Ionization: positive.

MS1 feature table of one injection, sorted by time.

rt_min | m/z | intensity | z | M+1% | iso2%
11.31 | 241.889 | 1.6e1 | - | - | -
11.31 | 269.183 | 2.0e0 | - | - | -
11.33 | 139.993 | 3.7e1 | - | - | -
11.33 | 158.008 | 1.5e1 | - | - | -
11.33 | 559.197 | 1.2e1 | - | - | -
11.33 | 261.223 | 1.0e1 | - | - | -
11.34 | 558.157 | 8.2e0 | - | - | -
11.34 | 101.014 | 8.1e0 | - | - | -
11.34 | 187.978 | 4.1e0 | - | - | -
11.34 | 602.254 | 3.0e0 | - | - | -
11.34 | 146.994 | 3.0e0 | - | - | -
11.35 | 125.979 | 1.2e1 | - | - | -
11.35 | 100.957 | 5.1e0 | - | - | -
11.36 | 489.252 | 1.3e1 | - | - | -
11.36 | 275.200 | 7.9e0 | - | - | -
11.37 | 243.893 | 9.1e0 | - | - | -
11.37 | 471.249 | 7.7e0 | - | - | -
11.37 | 117.939 | 6.8e0 | - | - | -
11.37 | 153.983 | 6.5e0 | - | - | -
11.37 | 278.632 | 2.0e0 | - | - | -
11.37 | 154.996 | 1.9e1 | - | - | -
11.37 | 142.993 | 1.2e1 | - | - | -
11.37 | 101.074 | 1.1e1 | - | - | -
11.37 | 112.118 | 3.0e0 | - | - | -
11.38 | 111.981 | 1.2e1 | - | - | -
11.39 | 186.968 | 3.8e1 | - | - | -
11.39 | 114.979 | 8.1e0 | - | - | -
11.40 | 130.969 | 2.1e1 | - | - | -
11.40 | 112.521 | 1.7e1 | - | - | -
11.40 | 169.985 | 8.1e0 | - | - | -
11.40 | 215.120 | 2.0e0 | - | - | -
11.41 | 633.220 | 1.4e1 | - | - | -
11.41 | 413.218 | 5.1e0 | - | - | -
11.41 | 243.212 | 3.0e0 | - | - | -
11.41 | 110.521 | 3.0e0 | - | - | -
11.42 | 128.956 | 3.0e1 | - | - | -
11.42 | 111.521 | 2.4e1 | - | - | -
11.43 | 542.338 | 7.1e0 | - | - | -
11.43 | 558.161 | 6.8e0 | - | - | -
11.43 | 454.252 | 3.0e0 | - | - | -
11.43 | 109.023 | 3.0e0 | - | - | -
11.44 | 144.995 | 4.1e0 | - | - | -
11.45 | 137.960 | 5.1e0 | - | - | -
11.45 | 410.224 | 3.0e0 | - | - | -
11.47 | 130.973 | 2.5e1 | - | - | -
11.47 | 161.981 | 3.0e0 | - | - | -
11.48 | 469.240 | 2.1e1 | - | - | -
11.48 | 126.968 | 8.1e0 | - | - | -
11.48 | 287.633 | 7.1e0 | - | - | -
11.48 | 262.225 | 3.0e0 | - | - | -
11.48 | 100.014 | 9.9e0 | - | - | -
11.48 | 439.087 | 2.0e0 | - | - | -
11.50 | 113.018 | 1.5e1 | - | - | -
11.50 | 165.992 | 1.0e1 | - | - | -
11.50 | 117.973 | 6.4e0 | - | - | -
11.50 | 102.131 | 5.1e0 | - | - | -
11.50 | 244.887 | 3.0e0 | - | - | -
11.50 | 108.973 | 3.0e0 | - | - | -
11.50 | 762.156 | 2.0e0 | - | - | -
11.52 | 138.978 | 6.3e0 | - | - | -
11.52 | 204.140 | 3.0e0 | - | - | -
11.52 | 533.371 | 2.0e0 | - | - | -
11.52 | 112.661 | 2.0e0 | - | - | -
11.53 | 709.109 | 3.0e0 | - | - | -
11.53 | 336.270 | 1.2e1 | - | - | -
11.53 | 101.075 | 9.1e0 | - | - | -
11.54 | 440.364 | 2.0e0 | - | - | -
11.56 | 597.299 | 1.5e1 | - | - | -
11.57 | 101.011 | 6.0e0 | - | - | -
11.59 | 140.997 | 1.2e1 | - | - | -
11.59 | 333.253 | 1.9e1 | - | - | -
11.60 | 479.306 | 2.0e1 | - | - | -
11.60 | 116.977 | 4.1e0 | - | - | -
11.61 | 115.966 | 1.9e1 | - | - | -
11.61 | 112.520 | 1.7e1 | - | - | -
11.61 | 124.952 | 3.0e0 | - | - | -
11.61 | 653.258 | 2.0e0 | - | - | -
11.62 | 139.992 | 3.5e1 | - | - | -
11.62 | 115.970 | 2.2e1 | - | - | -
11.62 | 158.010 | 1.3e1 | - | - | -
11.62 | 235.166 | 5.1e0 | - | - | -
11.62 | 287.912 | 3.0e0 | - | - | -
11.63 | 479.312 | 1.7e1 | - | - | -
11.63 | 165.984 | 1.0e1 | - | - | -
11.63 | 101.512 | 6.1e0 | - | - | -
11.64 | 130.967 | 1.9e1 | - | - | -
11.64 | 102.507 | 4.1e0 | - | - | -
11.64 | 140.953 | 4.1e0 | - | - | -
11.64 | 103.964 | 3.0e0 | - | - | -
11.65 | 113.019 | 1.8e1 | - | - | -
11.67 | 329.269 | 2.0e0 | - | - | -
11.68 | 117.964 | 1.0e1 | - | - | -
11.68 | 158.002 | 8.1e0 | - | - | -
11.69 | 112.960 | 1.0e1 | - | - | -
11.69 | 261.235 | 8.8e0 | - | - | -
11.70 | 130.971 | 1.8e1 | - | - | -
11.70 | 101.507 | 6.1e0 | - | - | -
11.70 | 109.024 | 4.1e0 | - | - | -
11.70 | 141.000 | 1.8e1 | - | - | -
11.70 | 597.320 | 9.1e0 | - | - | -
11.71 | 102.511 | 4.1e0 | - | - | -
11.71 | 110.519 | 4.1e0 | - | - | -
11.72 | 143.965 | 3.4e1 | - | - | -
11.72 | 117.960 | 1.1e1 | - | - | -
11.72 | 178.992 | 6.1e0 | - | - | -
11.72 | 102.035 | 4.1e0 | - | - | -
11.73 | 112.972 | 9.1e0 | - | - | -
11.73 | 102.126 | 5.1e0 | - | - | -
11.74 | 114.020 | 4.1e0 | - | - | -
11.75 | 353.276 | 3.2e1 | - | - | -
11.75 | 280.244 | 8.1e0 | - | - | -
11.75 | 137.992 | 3.9e0 | - | - | -
11.75 | 149.039 | 3.0e0 | - | - | -
11.75 | 102.015 | 6.1e0 | - | - | -
11.75 | 112.122 | 3.0e0 | - | - | -
11.76 | 110.021 | 3.7e1 | - | - | -
11.76 | 241.894 | 2.0e1 | - | - | -
11.76 | 112.520 | 2.0e1 | - | - | -
11.77 | 153.983 | 9.5e0 | - | - | -
11.78 | 101.071 | 1.1e1 | - | - | -
11.78 | 169.982 | 9.1e0 | - | - | -
11.78 | 129.971 | 6.1e0 | - | - | -
11.79 | 335.265 | 2.3e1 | - | - | -
11.79 | 100.016 | 9.1e0 | - | - | -
11.80 | 165.994 | 1.7e1 | - | - | -
11.80 | 112.090 | 3.0e0 | - | - | -
11.81 | 182.196 | 5.1e0 | - | - | -
11.81 | 110.958 | 4.1e0 | - | - | -
11.82 | 241.886 | 2.2e1 | - | - | -
11.82 | 112.951 | 5.1e0 | - | - | -
11.83 | 201.019 | 3.0e0 | - | - | -
11.84 | 108.966 | 4.1e0 | - | - | -
11.84 | 465.262 | 4.1e0 | - | - | -
11.85 | 101.508 | 1.0e1 | - | - | -
11.85 | 616.492 | 6.1e0 | - | - | -
11.85 | 248.874 | 2.0e0 | - | - | -
11.86 | 496.358 | 1.3e1 | - | - | -
11.86 | 113.016 | 2.2e1 | - | - | -
11.86 | 156.971 | 8.1e0 | - | - | -
11.87 | 130.971 | 2.0e1 | - | - | -
11.87 | 145.956 | 1.5e1 | - | - | -
11.87 | 101.069 | 9.1e0 | - | - | -
11.88 | 128.956 | 2.4e1 | - | - | -
11.88 | 533.366 | 7.4e0 | - | - | -
11.89 | 184.993 | 3.2e1 | - | - | -
11.89 | 143.960 | 2.5e1 | - | - | -
11.90 | 511.390 | 7.1e0 | - | - | -
11.90 | 101.967 | 3.0e0 | - | - | -
11.90 | 166.994 | 3.0e0 | - | - | -
11.91 | 577.411 | 6.1e0 | - | - | -
11.91 | 433.242 | 1.2e1 | - | - | -
11.92 | 115.966 | 2.5e1 | - | - | -
11.92 | 163.994 | 6.1e0 | - | - | -
11.92 | 472.261 | 2.0e0 | - | - | -
11.92 | 153.128 | 2.0e0 | - | - | -
11.93 | 313.244 | 3.1e1 | - | - | -
11.93 | 423.339 | 2.6e1 | - | - | -
11.93 | 467.356 | 1.4e1 | - | - | -
11.93 | 100.013 | 1.3e1 | - | - | -
11.93 | 229.143 | 2.0e0 | - | - | -
11.94 | 143.961 | 2.4e1 | - | - | -
11.94 | 314.256 | 6.1e0 | - | - | -
11.94 | 167.992 | 3.0e0 | - | - | -
11.96 | 112.522 | 1.8e1 | - | - | -
11.96 | 102.037 | 1.2e1 | - | - | -
11.96 | 102.129 | 5.6e0 | - | - | -
11.97 | 158.008 | 1.4e1 | - | - | -
11.97 | 171.999 | 4.1e0 | - | - | -
11.97 | 528.428 | 1.9e1 | - | - | -
11.97 | 393.326 | 6.1e0 | - | - | -
11.98 | 101.073 | 1.1e1 | - | - | -
11.98 | 109.020 | 4.1e0 | - | - | -
11.99 | 108.026 | 2.0e0 | - | - | -
12.00 | 124.963 | 9.1e0 | - | - | -
12.01 | 322.302 | 1.5e1 | - | - | -
12.01 | 349.302 | 1.3e1 | - | - | -
12.01 | 117.962 | 1.3e1 | - | - | -
12.02 | 366.336 | 3.8e1 | - | - | -
12.02 | 341.905 | 5.1e0 | - | - | -
12.02 | 100.453 | 3.0e0 | - | - | -
12.02 | 130.973 | 2.0e1 | - | - | -
12.02 | 125.967 | 1.0e1 | - | - | -
12.03 | 146.983 | 3.0e0 | - | - | -
12.04 | 110.019 | 3.6e1 | - | - | -
12.04 | 144.987 | 8.1e0 | - | - | -
12.05 | 441.363 | 1.1e1 | - | - | -
12.05 | 284.918 | 7.6e0 | - | - | -
12.06 | 159.968 | 7.1e0 | - | - | -
12.06 | 269.210 | 4.1e0 | - | - | -
12.06 | 639.180 | 3.0e0 | - | - | -
12.06 | 487.157 | 2.0e0 | - | - | -
12.07 | 393.324 | 1.2e1 | - | - | -
12.07 | 100.017 | 1.1e1 | - | - | -
12.07 | 101.506 | 8.0e0 | - | - | -
12.07 | 102.513 | 4.1e0 | - | - | -
12.07 | 101.963 | 3.0e0 | - | - | -
12.08 | 145.958 | 2.0e1 | - | - | -
12.08 | 111.666 | 2.0e0 | - | - | -
12.08 | 113.967 | 3.4e1 | - | - | -
12.08 | 182.974 | 2.3e1 | - | - | -
